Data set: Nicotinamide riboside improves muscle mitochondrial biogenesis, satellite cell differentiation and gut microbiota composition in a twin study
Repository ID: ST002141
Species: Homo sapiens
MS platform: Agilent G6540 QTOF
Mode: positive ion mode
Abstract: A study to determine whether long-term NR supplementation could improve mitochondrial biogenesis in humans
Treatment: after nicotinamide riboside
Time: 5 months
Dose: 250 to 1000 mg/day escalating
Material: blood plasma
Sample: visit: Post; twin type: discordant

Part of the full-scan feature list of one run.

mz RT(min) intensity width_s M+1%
356.241 0.95 5.3e2 7 -
111.092 0.95 4.8e2 13 -
354.335 0.95 4.3e2 7 -
196.147 0.95 3.8e2 4 -
172.133 0.96 2.0e3 4 -
114.055 0.96 1.3e3 10 -
801.676 0.96 1.1e3 6 33
773.647 0.96 8.6e2 7 77
358.091 0.96 6.8e2 6 -
156.114 0.96 6.5e2 24 -
146.154 0.96 6.1e2 4 -
430.317 0.96 5.1e2 4 -
758.322 0.96 5.0e2 4 -
262.251 0.96 5.0e2 3 -
90.935 0.96 4.6e2 7 -
347.315 0.96 4.4e2 31 -
914.462 0.96 4.0e2 3 -
490.229 0.97 1.7e3 4 39
451.164 0.97 1.1e3 4 -
157.134 0.97 7.8e2 9 -
168.137 0.97 7.6e2 3 -
710.203 0.97 6.7e2 6 -
406.203 0.97 4.6e2 4 -
240.145 0.97 4.2e2 4 -
755.605 0.98 2.0e3 5 50
330.228 0.98 1.9e3 3 -
428.337 0.98 1.3e3 4 -
745.618 0.98 1.2e3 4 57
337.142 0.98 1.1e3 10 -
312.156 0.98 7.8e2 7 -
290.286 0.98 5.6e2 7 -
324.183 0.98 4.7e2 5 -
105.954 0.99 1.4e3 15 -
743.603 0.99 1.3e3 4 -
753.589 0.99 1.2e3 5 46
301.119 0.99 7.9e2 4 -
767.546 0.99 7.8e2 5 -
243.206 0.99 7.3e2 4 -
313.216 0.99 6.9e2 4 -
145.985 0.99 6.9e2 20 -
678.560 0.99 6.8e2 7 -
338.144 0.99 4.9e2 3 -
331.236 1.00 1.4e3 5 -
410.292 1.00 1.3e3 3 -
751.570 1.00 1.3e3 4 48
537.536 1.00 1.2e3 15 -
744.598 1.00 1.0e3 5 -
229.197 1.00 9.2e2 18 -
243.133 1.00 8.8e2 6 -
411.294 1.00 7.3e2 2 -
198.158 1.00 6.1e2 6 -
364.141 1.00 5.4e2 9 -
374.288 1.00 4.7e2 7 -
396.359 1.00 4.5e2 7 -
223.217 1.00 4.3e2 11 -
343.295 1.01 1.8e3 4 -
453.397 1.01 1.2e3 17 -
365.346 1.01 6.0e2 9 -
372.347 1.01 4.0e2 4 -
226.159 1.02 1.5e3 20 -
100.112 1.02 5.2e2 5 -
155.118 1.02 4.7e2 8 -
790.589 1.02 4.5e2 4 -
792.461 1.03 9.2e2 4 52
1432.157 1.03 7.3e2 4 106
125.000 1.03 6.0e2 12 -
1461.137 1.03 5.1e2 5 -
513.817 1.03 5.0e2 10 -
1430.139 1.03 4.8e2 2 -
790.447 1.03 4.7e2 6 -
384.275 1.04 2.3e3 4 28
741.530 1.04 1.9e3 6 -
730.022 1.04 7.9e2 2 -
724.544 1.04 7.6e2 9 -
132.065 1.04 6.9e2 3 -
802.498 1.04 5.4e2 7 -
1404.123 1.05 2.1e3 4 91
699.542 1.05 1.7e3 7 61
102.066 1.05 1.2e3 2 -
1402.108 1.05 8.8e2 4 92
219.989 1.05 6.2e2 5 -
719.591 1.05 5.5e2 5 -
729.523 1.05 4.8e2 3 -
573.850 1.05 4.8e2 4 -
791.455 1.05 4.2e2 5 -
180.066 1.06 2.1e3 4 -
356.193 1.06 1.5e3 4 -
739.515 1.06 1.3e3 6 45
227.129 1.06 1.0e3 2 -
779.538 1.06 9.3e2 4 -
707.583 1.06 7.2e2 4 -
398.374 1.06 6.4e2 15 -
300.210 1.06 6.3e2 5 -
210.160 1.06 5.6e2 22 -
829.678 1.06 4.1e2 4 -
1378.108 1.07 8.4e2 3 68
828.437 1.07 8.3e2 7 52
1376.096 1.07 6.2e2 3 -
687.543 1.08 2.1e3 5 48
723.541 1.08 1.2e3 7 -
273.217 1.08 7.8e2 8 -
206.190 1.08 4.8e2 10 -
208.168 1.08 3.9e2 7 -
382.263 1.09 1.0e3 4 -
199.128 1.09 8.8e2 5 -
713.498 1.09 7.4e2 5 57
372.273 1.09 6.9e2 8 -
391.342 1.09 6.3e2 28 -
178.159 1.09 4.2e2 8 -
661.527 1.10 2.1e3 4 49
370.249 1.10 1.5e3 3 25
697.527 1.10 9.6e2 4 -
409.372 1.10 7.7e2 19 -
707.491 1.10 7.3e2 19 -
365.343 1.10 5.1e2 12 -
542.429 1.10 5.0e2 5 -
672.523 1.10 4.8e2 15 -
288.290 1.11 1.8e3 24 -
377.188 1.11 1.6e3 4 32
336.319 1.11 1.2e3 13 -
659.510 1.11 7.9e2 7 -
391.285 1.11 6.8e2 16 -
708.496 1.11 5.6e2 17 -
64.016 1.11 4.9e2 18 -
408.326 1.11 4.7e2 5 -
790.584 1.11 3.8e2 10 -
330.228 1.12 1.5e3 5 -
480.345 1.12 7.8e2 5 -
488.277 1.12 5.9e2 4 -
585.477 1.12 5.5e2 21 -
280.238 1.12 4.7e2 12 -
578.416 1.12 3.8e2 4 -
434.780 1.13 5.5e2 6 -
800.403 1.13 5.3e2 4 -
358.092 1.13 4.3e2 7 -
279.157 1.13 4.1e2 9 -
281.222 1.14 1.1e3 4 -
122.054 1.14 8.6e2 4 -
237.233 1.14 6.3e2 12 -
199.131 1.14 5.7e2 9 -
453.145 1.14 5.4e2 3 -
200.164 1.14 5.0e2 13 -
300.202 1.14 4.5e2 6 -
336.315 1.15 1.2e3 7 -
164.104 1.15 1.1e3 4 -
337.143 1.15 9.7e2 14 -
271.202 1.15 8.6e2 6 -
143.121 1.15 8.5e2 3 -
346.132 1.15 4.0e2 5 -
428.337 1.16 8.3e2 16 -
785.648 1.16 7.1e2 10 -
351.329 1.16 7.0e2 19 -
168.123 1.16 6.4e2 9 -
289.293 1.16 4.6e2 15 -
105.954 1.17 1.3e3 16 -
311.314 1.17 1.1e3 15 -
297.254 1.17 9.8e2 4 -
100.076 1.17 9.7e2 5 -
633.498 1.17 7.5e2 6 -
634.489 1.17 4.9e2 3 -
251.153 1.17 4.6e2 6 -
665.459 1.17 4.1e2 12 -
185.165 1.17 4.0e2 6 -
585.472 1.17 3.8e2 5 -
302.197 1.18 2.3e3 3 -
572.369 1.18 1.2e3 5 32
116.107 1.18 6.1e2 6 -
590.322 1.19 1.3e3 3 -
395.357 1.19 1.3e3 39 -
312.325 1.19 1.1e3 15 -
676.283 1.19 1.0e3 4 -
346.260 1.19 9.5e2 4 -
608.461 1.19 7.5e2 4 -
322.287 1.19 7.3e2 4 -
100.112 1.19 6.1e2 3 -
428.380 1.19 5.6e2 11 -
781.555 1.19 5.3e2 5 -
606.293 1.19 5.1e2 4 -
532.439 1.19 4.8e2 11 -
340.355 1.19 4.3e2 7 -
137.115 1.19 4.2e2 7 -
157.169 1.19 4.2e2 11 -
606.450 1.20 1.0e3 4 47
109.077 1.20 6.8e2 5 -
366.372 1.20 5.6e2 4 -
171.149 1.20 5.5e2 17 -
309.169 1.20 4.7e2 9 -
528.428 1.20 4.5e2 12 -
334.304 1.20 4.3e2 15 -
122.081 1.20 4.0e2 4 -
566.322 1.21 1.6e3 4 43
536.373 1.21 1.0e3 4 -
226.180 1.21 9.4e2 9 -
617.464 1.21 9.3e2 4 -
515.414 1.21 6.8e2 12 -
142.097 1.21 6.6e2 13 -
582.294 1.21 6.3e2 4 -
312.158 1.21 5.7e2 18 -
196.146 1.21 4.1e2 13 -
562.328 1.22 1.7e3 2 32
1089.686 1.22 1.3e3 3 -
1091.700 1.22 1.2e3 3 -
732.343 1.22 1.0e3 4 -
363.309 1.22 8.8e2 20 -
402.285 1.22 8.5e2 4 -
378.326 1.22 6.1e2 19 -
580.431 1.22 6.1e2 4 -
283.177 1.22 5.1e2 16 -
272.233 1.22 5.0e2 4 -
453.340 1.22 3.9e2 4 -
197.128 1.22 3.8e2 6 -
223.217 1.22 3.8e2 12 -
1023.678 1.23 8.4e2 3 -
623.288 1.23 5.5e2 4 -
385.350 1.23 4.9e2 9 -
1025.692 1.23 4.8e2 3 -
615.258 1.23 4.6e2 5 -
560.311 1.24 2.1e3 4 44
380.337 1.24 2.0e3 25 -
504.344 1.24 1.4e3 4 40
208.171 1.24 4.7e2 5 -
319.284 1.24 4.2e2 22 -
1281.929 1.24 4.2e2 6 -
151.096 1.25 2.3e3 17 -
578.417 1.25 2.2e3 4 47
621.271 1.25 7.9e2 3 -
600.331 1.25 6.7e2 3 -
257.222 1.25 6.3e2 10 -
229.202 1.25 4.8e2 7 -
538.542 1.25 4.1e2 4 -
279.160 1.25 3.8e2 5 -
591.318 1.26 2.4e3 4 38
1031.699 1.26 9.5e2 3 -
611.242 1.26 8.7e2 3 44
585.376 1.26 7.5e2 3 -
178.159 1.26 6.3e2 4 -
591.451 1.26 6.0e2 5 -
599.389 1.26 4.6e2 4 -
440.379 1.26 4.1e2 10 -
340.349 1.26 3.9e2 7 -
422.349 1.26 3.9e2 3 -
237.234 1.26 3.9e2 7 -
558.296 1.27 2.4e3 4 39
999.675 1.27 1.6e3 4 57
502.328 1.27 1.5e3 6 37
483.408 1.27 1.4e3 46 -
596.370 1.27 1.3e3 2 -
717.553 1.27 1.2e3 4 43
719.568 1.27 8.9e2 8 -
609.230 1.27 8.1e2 3 -
619.258 1.27 7.1e2 3 -
199.128 1.27 6.8e2 10 -
381.341 1.27 6.3e2 15 -
251.185 1.27 4.9e2 10 -
576.404 1.27 4.6e2 7 -
454.371 1.27 4.6e2 11 -
598.314 1.27 4.4e2 4 -
111.091 1.27 4.2e2 14 -
181.171 1.27 3.7e2 11 -
243.206 1.28 7.1e2 5 -
1037.656 1.29 1.9e3 5 43
1005.690 1.29 1.4e3 2 -
975.678 1.29 1.1e3 4 67
466.327 1.29 1.1e3 5 -
585.229 1.29 1.0e3 4 52
590.451 1.29 9.4e2 3 -
282.279 1.29 7.6e2 4 -
615.486 1.29 7.3e2 21 -
316.321 1.29 6.3e2 13 -
242.222 1.29 4.6e2 8 -
1053.630 1.29 4.5e2 3 -
601.267 1.29 4.1e2 5 -
566.452 1.30 1.4e3 4 -
574.384 1.30 1.0e3 4 -
239.148 1.30 9.0e2 15 -
513.418 1.30 7.1e2 30 -
1277.902 1.30 6.1e2 3 72
1512.006 1.30 5.1e2 2 -
145.075 1.30 4.7e2 6 -
1044.584 1.30 4.1e2 2 -
137.115 1.30 3.8e2 7 -
199.180 1.30 3.8e2 15 -
128.082 1.31 1.3e3 4 -
595.256 1.31 1.2e3 4 -
1253.899 1.31 6.5e2 3 -
313.273 1.31 5.9e2 3 -
172.169 1.31 5.5e2 3 -
410.346 1.31 4.0e2 4 -
564.440 1.32 2.2e3 4 36
590.322 1.32 1.8e3 4 -
258.170 1.32 1.3e3 8 -
606.295 1.32 1.1e3 2 -
1085.657 1.32 1.0e3 2 -
720.572 1.32 6.1e2 6 -
272.185 1.33 2.1e3 3 -
1061.656 1.33 1.6e3 2 -
167.093 1.33 1.1e3 3 -
680.512 1.33 5.4e2 6 -
484.408 1.33 5.2e2 7 -
590.381 1.34 1.6e3 3 -
582.294 1.34 9.9e2 2 -
292.159 1.34 7.9e2 4 -
776.513 1.34 7.6e2 5 75
623.287 1.34 5.9e2 4 -
1073.745 1.34 5.8e2 5 -
152.022 1.35 7.5e2 2 -
322.285 1.35 6.1e2 6 -
172.119 1.36 2.0e3 3 -
136.048 1.36 1.3e3 4 -
72.044 1.36 8.1e2 3 -
175.988 1.36 7.7e2 4 -
536.404 1.37 1.6e3 3 -
1098.635 1.37 6.1e2 3 -
219.013 1.37 4.7e2 4 -
688.521 1.37 4.4e2 26 -
672.288 1.38 1.9e3 4 34
302.198 1.38 1.3e3 2 -
339.289 1.38 8.2e2 3 -
1072.175 1.38 5.0e2 3 -
699.348 1.38 3.8e2 3 -
396.163 1.39 1.1e3 3 -
1587.036 1.39 1.0e3 3 102
621.270 1.39 8.6e2 4 -
1083.669 1.39 6.4e2 3 64
1096.613 1.39 6.3e2 3 -
384.350 1.39 5.9e2 2 -
615.492 1.39 5.6e2 7 -
1081.658 1.39 5.4e2 4 -
580.411 1.39 4.7e2 2 -
151.061 1.39 4.5e2 3 -
809.586 1.39 4.0e2 7 -
309.298 1.39 3.9e2 6 -
524.145 1.39 3.8e2 4 -
217.015 1.40 1.0e3 6 -
1585.019 1.40 8.6e2 2 70
534.352 1.40 8.4e2 6 -
330.228 1.40 6.5e2 4 -
283.104 1.40 6.3e2 3 -
1053.693 1.40 6.2e2 2 -
548.814 1.40 6.0e2 4 -
528.433 1.40 4.7e2 7 -
244.190 1.40 4.0e2 4 -
585.273 1.41 1.6e3 3 40
619.258 1.41 7.2e2 2 -
532.341 1.41 6.7e2 4 -
337.274 1.42 1.0e3 3 -
578.396 1.42 8.7e2 4 -
1067.143 1.42 5.9e2 4 -
1055.139 1.42 5.6e2 2 -
1277.902 1.42 5.0e2 4 75
672.523 1.42 4.0e2 8 -
1028.693 1.43 1.8e3 4 -
963.642 1.43 1.2e3 3 -
1054.634 1.43 8.9e2 3 -
1556.982 1.43 8.2e2 2 -
1053.627 1.43 8.2e2 4 -
257.114 1.43 4.7e2 4 -
671.322 1.43 4.6e2 4 -
1278.294 1.44 6.7e2 3 94
1532.987 1.44 6.5e2 5 126
782.965 1.44 5.7e2 4 103
1301.902 1.44 4.1e2 5 -
670.326 1.44 3.8e2 4 -
497.215 1.45 1.1e3 4 -
104.107 1.45 1.1e3 5 -
1508.985 1.46 1.8e3 4 80
1029.630 1.46 1.5e3 3 85
1019.131 1.46 1.4e3 4 -
599.440 1.46 7.7e2 4 -
1032.137 1.46 7.1e2 4 -
1278.794 1.46 5.0e2 2 126
554.392 1.47 2.2e3 4 35
770.965 1.47 9.3e2 4 -
1266.295 1.47 6.3e2 2 -
1253.897 1.47 6.0e2 4 -
782.463 1.47 4.5e2 4 -
142.086 1.49 1.8e3 6 -
1044.584 1.49 1.8e3 3 54
1484.990 1.49 9.0e2 4 103
540.308 1.49 6.4e2 6 -
1035.638 1.49 6.1e2 4 -
318.228 1.49 4.6e2 4 -
987.640 1.50 2.0e3 3 -
595.256 1.50 1.7e3 6 62
1011.638 1.50 1.6e3 4 33
208.133 1.50 1.1e3 4 -
193.142 1.50 3.9e2 12 -
516.307 1.51 2.0e3 4 47
1001.661 1.51 1.8e3 2 -
384.772 1.51 1.6e3 4 44
975.647 1.51 1.3e3 4 -
506.359 1.51 1.3e3 3 -
506.321 1.51 1.0e3 3 -
532.282 1.51 7.4e2 4 -
363.313 1.51 6.4e2 7 -
257.223 1.51 6.3e2 7 -
243.134 1.51 5.9e2 5 -
378.325 1.51 5.0e2 3 -
1025.661 1.51 4.3e2 6 -
422.345 1.51 3.9e2 4 -
